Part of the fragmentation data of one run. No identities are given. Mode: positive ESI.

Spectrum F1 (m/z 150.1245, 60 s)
#m/z|Relative
91.0626|6
107.0716|10
117.0641|10
120.0826|9
134.0966|56
135.1037|100
136.1053|22
136.9584|4
142.0684|12
150.1242|11

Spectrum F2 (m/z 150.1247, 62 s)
#m/z|Relative
106.0654|11
107.0844|12
116.9306|9
118.0631|8
119.9671|6
120.0807|18
121.0836|9
122.0556|10
122.0939|7
133.9704|7
134.0626|8
134.0946|34
134.9443|9
135.1040|100
136.1059|7
136.9910|8
148.1113|4

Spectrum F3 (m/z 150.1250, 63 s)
#m/z|Relative
93.0711|16
106.0655|6
107.0726|29
116.9328|14
120.0784|34
121.0837|17
132.0795|14
134.0970|88
134.8519|6
134.9004|5
135.1043|100
136.1042|27
148.1114|11
150.1231|18

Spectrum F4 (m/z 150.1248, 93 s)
#m/z|Relative
93.0694|8
106.0646|9
111.9134|6
112.0292|11
114.9634|9
116.9306|7
120.0811|22
122.1018|9
134.0955|59
134.9350|5
135.1041|100
135.9053|3
136.1065|12
137.0073|4
150.1282|15

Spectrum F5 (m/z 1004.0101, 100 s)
#m/z|Relative
701.6820|13
756.6364|13
785.7939|5
842.4727|9
860.6732|17
869.6878|9
871.2673|13
943.9902|100
944.9940|25
946.0160|11

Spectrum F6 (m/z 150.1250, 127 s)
#m/z|Relative
96.9763|18
104.0497|11
106.0081|12
106.0658|11
107.0948|16
116.0586|10
120.0828|22
132.0815|11
134.0950|46
135.1030|100
136.1063|15
150.1259|24

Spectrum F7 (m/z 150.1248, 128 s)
#m/z|Relative
120.0798|31
134.0511|9
134.0941|39
135.1030|100
135.9147|4
136.1067|21
150.1278|25

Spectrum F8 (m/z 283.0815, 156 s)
#m/z|Relative
103.0821|5
111.1170|6
116.0822|7
119.0330|13
121.1012|6
128.0800|6
135.1201|8
136.0614|100
136.9189|5
137.0609|18
140.9346|7
149.0599|7
154.9433|7
170.1033|5
185.0032|7
201.9373|6
215.2025|7
216.0880|6
226.9098|5
238.8811|6
259.0972|6
262.9344|6

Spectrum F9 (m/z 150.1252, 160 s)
#m/z|Relative
106.0635|10
108.0815|12
115.0574|9
119.0731|33
120.0851|16
121.0793|11
123.0361|5
132.0792|11
134.0960|88
135.1036|100
136.1063|35
148.1115|14
150.1236|26

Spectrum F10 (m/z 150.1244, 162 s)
#m/z|Relative
89.9891|4
91.0570|6
95.0692|5
104.0523|7
107.0743|5
115.0554|5
119.0741|5
120.0757|6
122.0202|5
134.0962|52
134.9454|4
135.1033|100
136.1060|3
137.1054|5
150.1261|17

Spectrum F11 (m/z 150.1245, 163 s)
#m/z|Relative
94.0626|8
95.0735|9
106.0656|4
107.0722|10
108.0836|11
115.0554|11
118.0633|8
120.0787|37
121.0859|9
122.0998|10
126.0834|12
134.0963|97
135.1040|100
135.1757|3
136.1068|32
148.1066|11

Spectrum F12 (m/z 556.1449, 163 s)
#m/z|Relative
119.0362|12
136.0620|100
137.0680|9
138.0717|8
143.1214|9
147.0791|11
207.0818|10
221.0131|11
225.0823|17
226.0833|11
229.1006|8
247.0674|9
323.0628|10
349.1682|8
352.2243|11
382.7378|8
394.8748|11
419.9660|9
436.9952|8
502.7905|9
538.9203|10
540.5154|11

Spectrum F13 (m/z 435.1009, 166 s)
#m/z|Relative
112.0513|19
115.0895|15
131.0817|16
136.0610|100
145.0636|15
178.9976|14
216.0855|23
249.1301|13
270.1165|13
280.8945|15
305.0543|24
346.1293|13
354.8924|15
359.0963|13
362.8623|14
367.1701|13
376.2249|14
380.1997|13
396.8270|13
404.7314|14
421.1986|17
435.1044|17

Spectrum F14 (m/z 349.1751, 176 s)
#m/z|Relative
105.9385|72
111.0939|93
115.0873|71
124.0359|64
125.1021|83
127.0483|74
127.0887|83
151.0785|86
182.0243|72
199.1080|72
202.0561|96
205.1001|78
218.0437|70
225.1028|70
242.1093|72
263.0782|83
269.0479|90
285.0858|77
297.9530|100
303.1662|75
326.0719|64
337.1758|78

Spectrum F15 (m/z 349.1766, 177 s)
#m/z|Relative
118.0718|57
120.0871|60
145.0682|64
154.9829|75
156.0401|64
156.9663|58
159.0752|56
177.0140|84
183.1455|61
184.0705|60
194.9901|77
198.9899|73
211.0594|53
223.0085|52
224.9355|60
238.8902|53
253.1129|100
260.1649|83
268.9106|69
271.0623|87
271.1508|60
302.1273|64

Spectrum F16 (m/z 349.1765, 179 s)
#m/z|Relative
100.0736|13
101.9537|14
110.0935|13
121.0683|11
130.0810|16
136.0609|12
136.9748|13
172.0660|12
179.0268|12
182.1343|13
194.9402|13
216.9138|11
218.0555|9
219.9433|11
228.0865|14
253.0497|14
268.9857|9
292.1485|12
310.8900|10
317.0681|10
326.0862|11
349.1815|100

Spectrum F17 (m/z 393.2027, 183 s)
#m/z|Relative
86.0941|58
98.0020|48
101.1095|49
110.0768|63
120.0796|62
127.0079|65
127.1066|70
129.1068|70
149.0218|100
175.1286|56
183.1240|54
187.0879|51
203.0984|57
255.0416|49
267.1350|62
280.9209|68
281.1111|51
292.9109|58
315.1997|69
335.0923|54
338.2069|49
344.8897|52

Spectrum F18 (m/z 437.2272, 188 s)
#m/z|Relative
129.0978|9
135.0022|10
139.0086|9
147.0766|10
156.0775|9
159.0978|8
172.0582|8
181.0562|9
202.0844|11
217.0838|12
220.9420|9
248.8755|9
250.9614|13
280.2076|12
282.9527|8
286.1528|11
311.1813|12
320.3438|9
340.1239|10
365.6727|9
377.2173|9
437.2334|100

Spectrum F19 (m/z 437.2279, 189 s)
#m/z|Relative
129.1023|20
173.1380|14
207.1142|15
213.1405|12
244.0485|22
250.0291|16
252.1071|12
260.0815|13
264.8727|17
285.9466|14
287.9964|14
290.8471|22
307.0804|12
320.8854|14
335.1797|13
338.1082|14
342.2854|17
359.2959|13
361.0635|12
402.1088|12
425.1284|13
437.2328|100

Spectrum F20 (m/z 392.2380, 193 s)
#m/z|Relative
136.0740|100
172.0923|72
182.9599|74
211.9801|72
216.0823|78
217.1309|71
218.1408|71
263.1655|76
271.1805|72
272.1696|75
286.8596|76
289.1833|78
298.1818|89
320.7142|87
327.0683|76
334.7174|83
343.6899|92
343.7194|71
344.2252|72
372.9279|72
376.7539|80
390.3519|82

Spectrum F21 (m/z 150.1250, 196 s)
#m/z|Relative
91.0589|8
93.0734|5
106.0799|5
107.0722|8
117.0535|7
117.0707|8
119.0726|8
120.0803|33
122.0954|8
124.0714|4
134.0958|70
134.9907|4
135.1044|100
135.8406|4
135.8893|6
136.0006|3
136.1067|27
136.9912|3
137.0541|4
137.1449|3
150.1266|24

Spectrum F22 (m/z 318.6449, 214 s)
#m/z|Relative
97.9922|13
110.0705|54
111.0394|11
111.0540|11
111.0741|14
120.0816|100
134.0811|11
151.0198|10
156.0760|37
157.0785|10
159.0916|22
166.9438|11
167.0852|11
169.0719|11
172.1208|14
175.0850|12
202.0645|13
232.9268|12
239.0595|12
248.9163|13
253.1478|14
272.1053|14

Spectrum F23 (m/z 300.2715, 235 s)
#m/z|Relative
123.1202|14
135.9266|19
140.1430|100
152.1177|14
163.1500|16
170.9613|14
171.1220|19
172.1238|17
187.0202|14
189.0889|14
200.0896|19
209.1507|28
213.0305|17
222.9496|16
241.0766|18
244.9141|16
249.9100|17
261.1101|14
263.7337|36
282.9097|15
283.0872|14
294.9279|20

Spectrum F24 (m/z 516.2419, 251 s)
#m/z|Relative
107.9700|29
119.0862|30
129.0505|28
133.0624|29
179.9683|26
197.0887|26
202.0632|100
312.8903|26
329.9831|28
330.9563|28
331.1446|29
334.8853|35
351.0714|31
354.1732|27
371.1931|32
403.3716|28
428.2616|27
432.3030|35
442.2215|50
455.2502|27
471.2394|47
472.2667|35

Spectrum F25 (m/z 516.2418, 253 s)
#m/z|Relative
110.0957|78
128.0402|78
133.0715|89
137.1054|70
153.0542|76
170.0880|86
185.0467|66
185.1051|77
200.0443|66
202.0642|96
236.1286|70
285.1701|74
305.1413|69
354.1618|81
378.9397|67
413.8669|80
427.2653|77
442.2378|100
453.8668|67
465.7729|71
472.0820|76
472.2359|74

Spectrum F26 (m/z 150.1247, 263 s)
#m/z|Relative
91.0514|4
94.0682|4
100.9276|3
106.0677|10
107.0723|4
108.0775|3
108.9254|2
118.0641|8
119.0732|3
120.0804|26
122.0955|3
131.0363|3
132.9614|3
134.0966|40
134.1274|4
135.1036|100
136.1061|25
150.1264|17

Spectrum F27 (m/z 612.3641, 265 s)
#m/z|Relative
104.1055|93
132.1046|100
162.0461|57
181.0860|57
196.0758|72
220.0647|80
242.1469|56
253.1514|86
298.1149|63
313.8838|62
416.2230|59
433.1808|57
437.9738|57
441.2076|83
456.8568|66
458.5343|62
481.8746|64
506.0449|57
507.6758|59
519.5101|59
528.1873|63
594.3666|60

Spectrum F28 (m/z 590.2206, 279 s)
#m/z|Relative
149.9948|17
176.9881|12
184.0737|15
199.0972|17
207.9991|19
212.1051|21
250.1872|13
258.1058|14
261.0846|14
279.1235|12
293.0242|15
331.1993|13
349.2099|12
359.9083|12
405.2232|100
406.2248|17
495.0082|13
503.1910|13
504.2184|25
525.1963|13
537.2320|19
541.7805|14

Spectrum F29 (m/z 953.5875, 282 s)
#m/z|Relative
237.0518|4
431.3065|4
449.3040|3
450.3297|3
466.3138|7
467.3186|3
488.2972|100
489.3026|27
489.3683|3
490.3109|12
491.9352|6
504.2782|3
516.3083|3
571.2895|3
640.6248|4
648.3547|3
674.2234|3
698.1824|3
717.9131|4
718.4464|3
752.0195|3
856.7620|3

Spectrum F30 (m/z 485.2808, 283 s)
#m/z|Relative
127.0754|31
155.0105|27
199.1475|28
311.1712|33
316.9339|55
338.2505|65
346.8704|35
352.0976|32
362.1615|28
396.1100|28
405.8976|29
412.2771|100
413.2852|44
414.3035|44
423.2354|28
427.1750|27
430.3017|62
433.7317|30
440.1004|27
448.2990|31
482.2459|30
485.2837|36

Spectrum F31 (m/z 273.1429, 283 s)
#m/z|Relative
107.0841|46
109.1020|46
118.9972|45
128.0306|48
161.0797|46
162.0916|60
169.0928|58
173.0100|58
190.0843|60
193.9636|47
201.1126|45
206.1134|47
211.1059|52
216.0942|45
217.1129|46
222.1345|53
225.1210|54
244.1294|100
244.1795|58
245.1538|76
250.9366|48
271.1873|57

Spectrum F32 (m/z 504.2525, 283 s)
#m/z|Relative
177.1070|49
179.0510|45
183.0974|60
193.0832|49
226.1763|55
229.0737|73
241.1939|65
247.0739|51
275.9304|51
284.8914|39
294.0432|64
334.0845|65
342.8605|72
343.2513|47
363.3100|40
386.8333|52
393.4686|48
400.8255|40
419.2000|43
420.2601|49
486.2477|57
502.4594|100

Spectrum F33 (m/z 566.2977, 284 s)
#m/z|Relative
123.0826|11
128.0644|8
132.0977|7
137.0587|8
163.1093|7
184.0729|100
227.0481|7
245.8929|7
249.1805|8
253.0975|8
277.1837|14
298.0014|9
329.9216|9
346.8741|7
364.1982|8
401.4712|9
405.2202|7
423.1576|7
431.1700|8
431.2072|8
444.8644|8
491.3790|7

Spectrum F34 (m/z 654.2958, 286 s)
#m/z|Relative
99.0431|19
107.9605|17
121.0291|35
144.0634|20
162.0967|17
170.0283|17
223.1129|18
239.1759|32
243.9431|17
271.1675|18
273.1407|16
287.1497|21
333.2064|25
337.1615|19
347.1572|18
410.0498|24
473.2762|26
475.2187|16
493.2363|100
494.2355|54
530.9440|17
654.2997|19

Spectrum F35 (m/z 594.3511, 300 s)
#m/z|Relative
104.1082|100
107.9700|29
125.0599|35
131.0863|35
132.1027|38
133.1083|29
303.1956|36
307.1087|33
318.1787|33
319.0135|30
386.1759|42
389.2206|28
390.2303|31
393.1331|37
406.8443|29
415.2447|33
436.8583|29
493.8879|30
533.0189|31
576.4045|33
592.3436|29
592.3795|34

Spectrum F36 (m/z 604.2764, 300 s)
#m/z|Relative
107.0497|16
109.1043|32
119.0872|16
125.0978|16
137.0946|16
151.1094|16
152.1275|16
155.1083|49
173.1389|17
184.0720|100
185.0795|18
225.1389|19
241.1507|21
267.1484|20
327.2315|27
328.2393|20
345.2405|18
364.9886|17
379.9982|16
402.2636|23
419.2704|22
420.2845|23

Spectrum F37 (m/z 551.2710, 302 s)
#m/z|Relative
107.9659|91
127.0328|66
132.9867|55
171.0003|53
209.0754|63
294.1799|51
319.1861|50
331.1845|50
342.9270|52
357.0669|62
367.1896|51
375.9938|66
386.4695|62
389.2326|54
434.1880|56
441.1993|55
459.2122|61
483.1074|53
493.2161|60
531.2333|51
548.2528|100
549.2661|53

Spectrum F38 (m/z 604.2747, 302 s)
#m/z|Relative
111.1130|15
124.9977|17
137.1032|16
147.1179|19
155.1082|17
161.1278|16
175.1142|19
183.1109|18
184.0699|100
191.1469|20
220.9631|16
231.1297|16
287.1128|16
291.1974|17
304.9434|15
327.2234|17
365.9969|16
370.2429|20
385.2459|29
402.2827|21
419.2613|15
442.8939|16

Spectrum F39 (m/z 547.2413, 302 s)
#m/z|Relative
133.0831|93
155.9659|81
184.0763|57
185.0361|83
201.0478|95
233.1460|91
269.1854|71
289.1599|62
339.1709|64
353.1740|74
360.0779|98
366.1607|78
377.1833|74
385.1942|98
386.9195|57
399.2176|79
404.8319|67
413.9199|59
446.2130|100
448.7347|57
463.1270|62
503.2776|85

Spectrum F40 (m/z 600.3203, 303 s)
#m/z|Relative
106.1067|14
158.9626|8
184.0729|100
185.0710|14
204.0273|12
207.0259|9
235.1223|9
242.0447|9
258.1120|12
265.1713|11
306.1645|12
327.2378|8
341.2302|11
364.2173|9
458.1595|10
473.1986|11
497.3173|9
511.2605|10
537.1069|12
585.3212|14
588.7930|9
597.3666|10

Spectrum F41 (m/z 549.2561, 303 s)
#m/z|Relative
107.0476|77
115.9581|67
161.1025|51
167.0726|51
215.0102|54
237.0763|71
237.1192|54
256.1270|54
259.0752|65
307.2239|54
327.2054|75
352.0976|53
359.0928|53
385.9883|60
397.2199|72
407.8084|59
415.9142|81
438.9239|57
507.5009|72
518.8027|67
539.8776|59
547.2571|100

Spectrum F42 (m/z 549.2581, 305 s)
#m/z|Relative
115.9623|30
154.9856|26
184.0734|47
196.9070|26
205.0746|24
211.1436|24
267.1126|22
274.9461|23
277.1449|21
281.2416|29
298.9365|21
356.9162|28
359.1341|27
382.2321|28
387.2253|23
431.2070|37
435.2042|23
441.1906|22
447.9295|37
473.1593|25
500.8781|25
547.2565|100

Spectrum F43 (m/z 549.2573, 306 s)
#m/z|Relative
113.0936|67
115.9666|75
117.9579|64
166.0632|64
185.0360|64
191.1386|69
202.0620|65
244.8922|94
259.0816|63
276.0726|81
279.1464|77
329.0727|70
371.3848|75
381.1785|62
397.1960|62
405.2403|77
419.3467|63
430.8973|100
491.1849|84
497.8365|65
543.2121|74
547.2462|95

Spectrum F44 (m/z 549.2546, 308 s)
#m/z|Relative
104.1062|35
113.0153|40
117.9596|74
132.1036|100
178.1016|32
197.1222|36
209.0523|30
223.0922|52
228.0748|43
245.0417|38
277.1450|38
295.1431|32
361.2077|40
366.9225|36
392.1985|33
418.4791|36
451.2294|35
455.8576|43
534.3412|40
535.3521|33
538.1450|35
547.2460|35

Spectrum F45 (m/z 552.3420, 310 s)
#m/z|Relative
104.1066|40
105.1086|13
115.9665|15
132.1028|38
134.9953|14
173.0727|12
184.0763|33
189.0695|18
195.0932|14
237.1068|12
262.1206|17
286.1085|14
332.1265|12
385.4604|18
400.0288|14
432.8781|16
527.8849|14
534.3387|53
535.3345|22
549.8182|15
550.2498|14
552.3470|100

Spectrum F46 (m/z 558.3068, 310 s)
#m/z|Relative
104.1086|26
105.0678|10
107.9637|13
124.0870|11
135.1133|19
184.0709|100
185.0770|27
201.0448|14
220.0497|12
254.9275|12
267.1548|10
309.0962|15
313.2069|14
317.8768|11
333.1283|12
360.8785|12
371.1621|13
425.2683|12
433.4704|11
522.2867|10
540.2982|21
555.3665|14

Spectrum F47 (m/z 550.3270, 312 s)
#m/z|Relative
104.1072|100
132.1017|78
133.1019|26
156.1075|17
178.1065|36
202.0563|17
238.1498|21
239.0598|20
249.0799|16
253.0341|20
279.1629|16
281.1248|21
321.1639|19
331.1010|21
355.0912|22
361.2379|17
431.2263|17
433.3586|18
463.7521|17
533.2300|17
541.4831|17
547.3339|23

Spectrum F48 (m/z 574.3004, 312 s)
#m/z|Relative
95.0188|8
104.1031|12
117.0772|11
144.0634|9
184.0736|100
185.0784|19
204.0414|10
259.1103|9
295.1943|9
330.8403|12
345.2007|9
385.2299|8
395.2429|8
440.2655|12
448.2243|8
460.1335|9
483.9166|9
514.2408|9
515.0018|11
515.2711|10
560.3356|8
572.2931|8

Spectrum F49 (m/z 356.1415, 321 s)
#m/z|Relative
93.0677|31
111.0206|23
137.0145|19
147.0294|32
149.0127|19
156.0374|65
158.9960|45
170.9964|27
183.0407|18
191.0330|19
197.0858|20
203.1066|17
219.0467|28
228.0535|50
237.0614|29
242.1095|22
262.0240|19
275.1192|100
276.1253|24
293.0540|50
311.0623|36
313.1444|22

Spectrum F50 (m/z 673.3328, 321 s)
#m/z|Relative
105.0705|26
119.0825|22
123.1180|24
131.0860|32
133.0635|29
133.1019|26
135.0814|21
145.0487|33
147.1145|31
159.1142|34
169.0986|25
171.1121|36
175.1461|30
213.1672|28
215.1781|100
216.1819|25
229.1939|61
239.1799|43
257.1882|77
275.1961|34
331.2249|32
349.2399|35

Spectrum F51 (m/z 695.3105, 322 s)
#m/z|Relative
120.0849|63
132.0952|57
135.0530|79
137.0516|86
201.0982|100
307.2477|69
355.0458|64
356.1529|94
364.9347|80
377.9017|69
384.8975|70
401.1875|76
409.3080|79
430.2400|66
434.1912|70
442.8469|93
533.2596|74
534.3881|74
564.3267|67
567.1479|76
591.8574|59
607.8001|59

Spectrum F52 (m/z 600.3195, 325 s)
#m/z|Relative
125.0047|11
150.1261|12
184.0745|100
185.0724|10
209.0838|11
236.2158|9
239.0843|9
262.9202|8
355.1886|10
373.0893|14
409.1957|11
421.2349|11
441.2657|9
457.2137|9
474.2243|23
475.2280|12
496.2299|8
497.2545|9
521.1121|9
539.2626|14
541.2860|17
545.2354|29

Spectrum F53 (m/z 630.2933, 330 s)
#m/z|Relative
146.9851|17
158.9667|18
208.0007|30
211.2015|14
240.1010|15
241.1136|15
306.2235|15
321.1854|14
349.2801|15
374.0243|15
405.2927|26
442.1569|16
445.2920|100
494.2064|14
496.1461|15
544.7577|14
551.2835|21
569.2902|41
570.2982|17
571.2858|23
612.3014|17
628.3538|16

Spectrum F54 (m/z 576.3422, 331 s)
#m/z|Relative
104.1080|100
105.1092|21
132.1002|80
133.0968|16
140.1161|18
161.1302|19
178.1148|19
182.0996|15
184.0695|30
217.0723|20
234.1223|17
238.8629|16
255.1246|18
312.0810|15
312.1196|21
314.1202|14
369.9402|18
371.1545|17
491.5861|17
560.3701|31
561.3605|20
574.2515|15

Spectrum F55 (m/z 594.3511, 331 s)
#m/z|Relative
104.1080|17
105.1077|11
132.1010|100
176.0938|9
178.1029|8
233.1246|8
234.1342|18
293.1516|13
294.8286|12
306.1534|37
346.1873|17
347.1905|8
348.1836|8
387.2223|26
388.2298|9
392.2574|8
394.8632|8
399.1695|8
468.2650|24
469.2590|8
505.3017|9
594.3577|20

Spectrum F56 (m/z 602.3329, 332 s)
#m/z|Relative
104.1070|7
125.0020|9
128.9465|8
184.0725|100
185.0781|14
238.0792|6
239.0967|10
257.1758|6
299.1154|7
300.9114|6
303.1283|6
347.2336|6
352.1420|10
385.9529|7
395.2056|7
396.2168|7
403.1915|6
431.2111|6
460.8552|8
465.2490|8
545.2221|6
546.2216|7

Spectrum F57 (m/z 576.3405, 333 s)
#m/z|Relative
104.1065|100
119.0883|26
132.1021|55
133.1070|32
153.0493|29
157.0962|28
173.0963|32
184.0703|32
191.1413|28
193.1246|38
196.1147|29
266.1117|33
284.9920|43
323.1535|33
337.9330|32
356.8484|27
402.1212|40
448.8945|30
461.8084|25
508.2484|25
509.2730|28
574.2371|27

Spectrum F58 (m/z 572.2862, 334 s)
#m/z|Relative
98.9842|24
105.0718|35
109.1040|20
121.1057|21
129.0685|25
170.9715|19
177.0143|19
178.1095|20
185.0088|22
201.1631|22
202.1666|24
229.1579|19
238.0822|21
239.1736|19
263.1552|22
273.2459|20
307.1574|26
323.1356|24
331.2747|35
387.2872|100
388.3000|45
433.0147|22

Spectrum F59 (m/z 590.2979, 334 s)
#m/z|Relative
104.1061|18
121.0969|18
159.1156|19
173.1355|19
177.1308|21
184.0717|72
185.9819|19
187.1470|18
193.1191|19
210.1240|31
289.2172|23
295.2344|40
303.2045|19
323.1069|19
332.2571|19
387.2141|20
387.2903|100
391.2529|21
393.1881|20
405.3034|47
405.3522|19
570.3624|19

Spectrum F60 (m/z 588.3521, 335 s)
#m/z|Relative
104.1070|7
107.0847|8
117.0708|7
133.1061|8
145.1044|8
161.1379|7
184.0729|100
185.0755|14
186.1476|8
187.1400|7
197.1415|7
213.0915|10
215.1825|7
295.2390|7
329.2497|7
330.2182|7
335.1111|7
387.2873|12
388.2910|8
405.2977|9
491.3041|7
570.3660|11

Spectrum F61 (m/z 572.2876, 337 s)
#m/z|Relative
91.0541|17
93.0697|17
97.1020|16
98.9818|16
99.0075|15
105.0696|18
117.0730|31
133.1004|28
147.1106|16
149.1306|17
155.0105|18
155.1468|16
187.1439|16
197.1334|15
215.1701|17
222.1302|16
313.2448|24
329.2641|20
387.2900|100
388.2917|37
400.2778|16
453.9858|17

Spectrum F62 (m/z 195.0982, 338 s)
#m/z|Relative
93.0312|16
94.0436|13
95.0506|36
110.9766|14
121.0284|100
122.0276|13
128.0599|14
128.9804|9
134.9445|9
138.9649|13
139.0393|10
149.0601|12
158.9675|9
167.0700|10
176.9826|9

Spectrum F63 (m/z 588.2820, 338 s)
#m/z|Relative
107.0859|15
131.0833|24
133.0644|14
145.1008|15
147.1180|15
171.1194|19
173.0242|19
173.1303|18
175.1131|21
184.0733|69
186.0199|14
189.1251|21
191.1430|26
192.1447|19
217.1588|20
313.2529|23
329.2465|16
387.2865|29
388.2915|20
403.2845|100
404.2825|26
405.2859|17

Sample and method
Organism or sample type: Acropora yongei
Mass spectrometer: maXis
Run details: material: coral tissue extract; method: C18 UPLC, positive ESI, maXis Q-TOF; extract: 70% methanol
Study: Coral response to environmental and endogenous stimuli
